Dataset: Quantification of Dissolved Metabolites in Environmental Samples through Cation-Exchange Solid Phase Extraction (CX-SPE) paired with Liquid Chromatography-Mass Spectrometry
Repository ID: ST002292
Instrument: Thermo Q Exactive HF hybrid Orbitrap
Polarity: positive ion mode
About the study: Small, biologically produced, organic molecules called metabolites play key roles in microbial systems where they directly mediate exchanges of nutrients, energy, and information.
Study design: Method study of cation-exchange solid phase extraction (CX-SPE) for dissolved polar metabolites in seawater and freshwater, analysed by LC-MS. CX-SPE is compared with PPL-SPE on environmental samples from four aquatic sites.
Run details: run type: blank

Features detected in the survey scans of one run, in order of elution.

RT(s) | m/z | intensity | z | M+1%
308 | 404.078 | 6.5e4 | - | -
308 | 97.042 | 5.1e4 | - | -
308 | 277.199 | 4.8e4 | - | -
308 | 141.047 | 3.5e4 | - | -
308 | 240.142 | 3.0e4 | - | -
308 | 323.175 | 2.8e4 | - | -
308 | 252.138 | 2.5e4 | - | -
308 | 227.254 | 2.4e4 | - | -
308 | 105.034 | 2.3e4 | - | -
308 | 251.985 | 2.3e4 | - | -
308 | 354.051 | 2.2e4 | - | -
308 | 195.088 | 2.1e4 | - | -
308 | 371.327 | 1.9e4 | - | -
308 | 173.092 | 1.6e4 | - | -
309 | 192.945 | 6.4e4 | - | -
309 | 146.081 | 6.3e4 | - | -
309 | 277.922 | 3.5e4 | - | -
309 | 226.108 | 2.7e4 | - | -
309 | 246.134 | 2.7e4 | - | -
309 | 321.051 | 2.3e4 | - | -
309 | 410.184 | 2.2e4 | - | -
309 | 397.398 | 2.1e4 | - | -
309 | 289.140 | 1.9e4 | - | -
309 | 370.234 | 1.8e4 | - | -
310 | 489.011 | 5.5e4 | - | -
310 | 382.110 | 3.1e4 | - | -
310 | 220.133 | 2.7e4 | - | -
310 | 620.944 | 2.4e4 | - | -
310 | 371.229 | 2.2e4 | - | -
310 | 183.102 | 2.1e4 | - | -
310 | 226.211 | 1.7e4 | - | -
310 | 209.013 | 1.6e4 | - | -
311 | 678.997 | 9.9e4 | - | -
311 | 142.123 | 2.6e4 | - | -
311 | 164.107 | 2.1e4 | - | -
311 | 224.092 | 1.9e4 | - | -
311 | 370.186 | 1.8e4 | - | -
311 | 318.300 | 1.6e4 | - | -
311 | 212.164 | 1.5e4 | - | -
312 | 680.996 | 6.7e4 | - | -
312 | 223.977 | 6.1e4 | - | -
312 | 189.066 | 4.7e4 | - | -
312 | 424.599 | 3.7e4 | - | -
312 | 590.064 | 3.7e4 | - | -
312 | 106.066 | 3.1e4 | - | -
312 | 366.211 | 2.7e4 | - | -
312 | 108.056 | 2.6e4 | - | -
312 | 152.071 | 2.5e4 | - | -
312 | 273.147 | 2.3e4 | - | -
312 | 149.060 | 2.3e4 | - | -
312 | 281.150 | 2.2e4 | - | -
312 | 280.170 | 2.2e4 | - | -
312 | 412.992 | 2.2e4 | - | -
312 | 258.243 | 2.1e4 | - | -
312 | 220.170 | 2.0e4 | - | -
312 | 572.632 | 2.0e4 | - | -
312 | 103.956 | 1.9e4 | - | -
312 | 243.134 | 1.9e4 | - | -
312 | 241.004 | 1.8e4 | - | -
312 | 385.197 | 1.8e4 | - | -
312 | 172.097 | 1.8e4 | - | -
312 | 329.171 | 1.7e4 | - | -
313 | 269.035 | 9.6e4 | - | -
313 | 112.062 | 8.9e4 | - | -
313 | 292.015 | 5.8e4 | - | -
313 | 148.994 | 4.2e4 | - | -
313 | 134.090 | 3.6e4 | - | -
313 | 700.097 | 3.3e4 | - | -
313 | 108.081 | 3.1e4 | - | -
313 | 113.060 | 2.6e4 | - | -
313 | 209.129 | 2.3e4 | - | -
313 | 181.102 | 7.3e4 | - | -
313 | 96.056 | 6.6e4 | - | -
313 | 123.941 | 3.5e4 | - | -
313 | 97.051 | 3.2e4 | - | -
313 | 247.166 | 2.8e4 | - | -
313 | 207.124 | 2.3e4 | - | -
313 | 131.082 | 2.0e4 | - | -
313 | 82.053 | 1.9e4 | - | -
314 | 313.144 | 3.1e4 | - | -
314 | 181.113 | 2.6e4 | - | -
314 | 70.041 | 2.5e4 | - | -
314 | 420.006 | 2.4e4 | - | -
314 | 227.250 | 2.3e4 | - | -
314 | 234.185 | 1.8e4 | - | -
315 | 120.081 | 9.1e4 | - | -
315 | 615.121 | 7.2e4 | - | -
315 | 126.078 | 3.5e4 | - | -
315 | 95.050 | 2.7e4 | - | -
315 | 314.179 | 2.6e4 | - | -
315 | 136.076 | 2.2e4 | - | -
315 | 140.107 | 1.9e4 | - | -
315 | 154.050 | 1.5e4 | - | -
316 | 135.097 | 1.1e5 | 1 | 15
316 | 166.086 | 9.7e4 | - | -
316 | 111.081 | 1.6e4 | - | -
317 | 100.040 | 2.3e4 | - | -
318 | 127.125 | 4.1e4 | - | -
318 | 179.064 | 2.2e4 | - | -
318 | 147.055 | 2.0e4 | - | -
318 | 188.128 | 1.9e4 | - | -
318 | 94.053 | 1.8e4 | - | -
319 | 151.092 | 4.2e4 | - | -
319 | 173.130 | 3.4e4 | - | -
319 | 140.118 | 2.1e4 | - | -
319 | 344.228 | 1.8e4 | - | -
320 | 194.129 | 2.1e4 | - | -
320 | 245.096 | 1.8e4 | - | -
321 | 105.045 | 1.2e5 | - | -
321 | 153.066 | 2.8e4 | - | -
321 | 244.118 | 2.4e4 | - | -
321 | 277.155 | 2.2e4 | - | -
321 | 493.327 | 2.0e4 | - | -
321 | 115.123 | 1.9e4 | - | -
321 | 73.065 | 1.8e4 | - | -
321 | 228.215 | 1.6e4 | - | -
322 | 663.454 | 2.3e4 | - | -
322 | 289.176 | 1.9e4 | - | -
323 | 127.050 | 2.6e4 | - | -
323 | 82.066 | 2.2e4 | - | -
323 | 401.207 | 1.6e4 | - | -
323 | 242.285 | 1.6e4 | - | -
324 | 229.199 | 3.0e4 | - | -
325 | 105.045 | 1.0e5 | - | -
325 | 406.057 | 2.6e4 | - | -
325 | 108.056 | 2.0e4 | - | -
325 | 381.110 | 1.8e4 | - | -
325 | 289.249 | 1.8e4 | - | -
325 | 217.089 | 1.7e4 | - | -
326 | 244.264 | 2.3e4 | - | -
326 | 216.124 | 2.0e4 | - | -
326 | 286.202 | 1.6e4 | - | -
326 | 85.040 | 1.6e4 | - | -
326 | 315.158 | 1.5e4 | - | -
327 | 211.293 | 2.2e4 | - | -
327 | 182.190 | 1.9e4 | - | -
327 | 277.155 | 1.8e4 | - | -
327 | 226.211 | 1.8e4 | - | -
327 | 164.093 | 1.7e4 | - | -
327 | 105.045 | 1.0e5 | - | -
327 | 114.067 | 5.8e4 | - | -
327 | 88.022 | 1.9e4 | - | -
328 | 474.145 | 2.7e4 | - | -
328 | 613.246 | 2.6e4 | - | -
328 | 550.709 | 2.6e4 | - | -
328 | 294.134 | 2.1e4 | - | -
328 | 422.202 | 1.8e4 | - | -
329 | 67.030 | 1.9e4 | - | -
329 | 182.081 | 1.7e4 | - | -
330 | 126.078 | 3.4e4 | - | -
330 | 406.204 | 2.5e4 | - | -
330 | 109.102 | 2.4e4 | - | -
330 | 158.118 | 1.8e4 | - | -
330 | 251.985 | 1.8e4 | - | -
330 | 244.118 | 1.6e4 | - | -
330 | 182.118 | 1.6e4 | - | -
331 | 166.975 | 4.9e4 | - | -
331 | 209.129 | 2.1e4 | - | -
331 | 339.265 | 2.0e4 | - | -
331 | 210.185 | 1.8e4 | - | -
331 | 121.076 | 1.8e4 | - | -
331 | 185.129 | 1.8e4 | - | -
331 | 289.176 | 1.8e4 | - | -
331 | 412.993 | 1.7e4 | - | -
331 | 216.066 | 1.7e4 | - | -
331 | 89.060 | 1.6e4 | - | -
332 | 398.994 | 2.3e4 | - | -
332 | 540.535 | 2.1e4 | - | -
332 | 156.102 | 2.1e4 | - | -
332 | 164.118 | 2.0e4 | - | -
332 | 140.071 | 2.0e4 | - | -
332 | 335.978 | 1.8e4 | - | -
332 | 344.228 | 1.6e4 | - | -
333 | 137.071 | 2.8e4 | - | -
333 | 177.114 | 2.0e4 | - | -
333 | 101.108 | 2.0e4 | - | -
333 | 281.150 | 1.9e4 | - | -
333 | 227.252 | 1.8e4 | - | -
333 | 189.020 | 1.7e4 | - | -
334 | 86.097 | 2.1e4 | - | -
334 | 242.285 | 2.0e4 | - | -
335 | 102.067 | 2.4e4 | - | -
335 | 230.118 | 1.7e4 | - | -
336 | 105.045 | 1.2e5 | - | -
336 | 117.103 | 2.4e4 | - | -
336 | 212.901 | 2.2e4 | - | -
336 | 445.667 | 2.2e4 | - | -
336 | 467.147 | 2.1e4 | - | -
336 | 370.186 | 1.9e4 | - | -
336 | 354.337 | 1.8e4 | - | -
336 | 536.166 | 1.7e4 | - | -
336 | 251.223 | 1.7e4 | - | -
336 | 240.233 | 1.7e4 | - | -
337 | 126.055 | 1.7e4 | - | -
337 | 335.159 | 1.7e4 | - | -
337 | 439.211 | 1.6e4 | - | -
337 | 163.123 | 1.6e4 | - | -
338 | 136.994 | 3.8e4 | - | -
338 | 175.098 | 2.8e4 | - | -
338 | 258.243 | 2.1e4 | - | -
